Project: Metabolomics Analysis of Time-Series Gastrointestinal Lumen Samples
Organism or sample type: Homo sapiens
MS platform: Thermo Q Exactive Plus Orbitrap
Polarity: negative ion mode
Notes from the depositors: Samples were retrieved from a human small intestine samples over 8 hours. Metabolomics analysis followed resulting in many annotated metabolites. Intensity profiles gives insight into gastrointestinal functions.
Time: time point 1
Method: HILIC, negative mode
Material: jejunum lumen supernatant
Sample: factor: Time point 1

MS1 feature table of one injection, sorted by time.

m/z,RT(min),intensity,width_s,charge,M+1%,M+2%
173.0074,1.80,7.2e4,3,-,-,-
135.0088,1.80,5.3e4,5,-,-,-
134.8931,1.80,1.5e5,2,-,-,-
160.8402,1.81,2.5e5,28,-,-,-
315.8316,1.81,6.7e4,37,-,-,-
162.8407,1.81,6.4e4,25,-,-,-
165.0175,1.82,1.9e5,15,-,-,-
164.8379,1.82,5.5e4,37,-,-,-
65.0128,1.82,2.3e5,3,1,4,-
102.9470,1.82,6.3e4,27,-,-,-
132.8660,1.83,4.4e5,4,-,-,-
103.0383,1.83,1.1e5,3,-,-,-
101.9320,1.83,3.1e5,4,-,-,-
159.0645,1.83,2.7e5,3,1,8,-
153.0288,1.85,5.6e4,2,-,-,-
279.0707,1.85,3.7e5,2,1,11,-
269.0420,1.85,2.4e5,2,1,10,28
93.0440,1.85,1.5e5,1,-,-,-
213.8782,1.85,1.3e5,50,-,-,-
65.0128,1.86,3.3e5,2,-,-,-
116.0236,1.86,1.2e5,8,-,-,-
135.0088,1.86,5.4e4,4,-,-,-
181.0490,1.86,9.8e4,8,1,14,-
265.0551,1.86,6.0e4,2,-,-,-
188.9285,1.86,5.9e4,2,-,-,-
331.0654,1.87,9.8e4,3,1,19,-
321.0365,1.87,6.2e4,3,-,-,-
177.9013,1.87,6.1e4,48,-,-,-
255.0263,1.87,5.2e4,2,-,-,-
89.0227,1.88,4.3e5,36,-,-,-
134.8928,1.88,1.4e5,3,-,-,-
138.0372,1.88,2.3e5,3,1,9,-
93.0441,1.88,3.9e5,2,-,-,-
84.0074,1.89,2.1e5,2,-,-,-
94.9233,1.89,1.6e5,12,-,-,-
101.9320,1.90,3.4e5,6,-,-,-
93.0441,1.90,3.9e5,2,1,6,-
138.9858,1.91,5.3e4,46,-,-,-
65.0128,1.92,2.5e5,3,1,4,-
103.0383,1.92,1.3e5,3,-,-,-
